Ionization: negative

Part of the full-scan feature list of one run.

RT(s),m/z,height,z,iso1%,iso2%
13,248.943,3.8e1,-,-,-
20,250.943,3.5e1,-,-,-
20,302.790,2.1e1,-,-,-
20,122.970,1.9e1,-,-,-
22,144.894,2.1e1,-,-,-
24,250.948,2.9e1,-,-,-
26,246.934,3.0e1,-,-,-
30,156.893,3.2e1,-,-,-
31,158.892,3.9e1,-,-,-
31,247.936,2.0e1,-,-,-
33,250.946,3.0e1,-,-,-
33,303.785,2.1e1,-,-,-
35,307.789,1.9e1,-,-,-
36,164.894,4.1e1,-,-,-
37,302.785,2.5e1,-,-,-
38,160.892,5.1e1,-,-,-
38,248.943,3.7e1,-,-,-
39,250.942,3.3e1,-,-,-
42,522.855,1.1e2,-,-,-
43,808.770,7.4e2,-,-,-
43,792.793,4.4e2,-,-,-
43,810.770,2.3e2,-,-,-
43,1182.665,2.2e2,-,-,-
43,794.793,2.1e2,-,-,-
43,923.752,1.5e2,-,-,-
43,652.816,1.4e2,-,-,-
43,782.769,1.3e2,-,-,-
43,828.737,8.3e1,-,-,-
43,1055.694,7.9e1,-,-,-
43,696.793,7.8e1,-,-,-
44,288.933,1.2e3,1,27,26
44,434.872,1.2e3,-,-,-
44,548.853,1.1e3,1,25,24
44,564.831,1.0e3,-,-,-
44,418.894,9.9e2,1,25,24
44,272.957,9.6e2,-,-,-
44,678.811,7.9e2,1,27,-
44,694.789,6.8e2,-,-,-
44,824.748,6.0e2,-,-,-
44,532.877,5.8e2,1,37,42
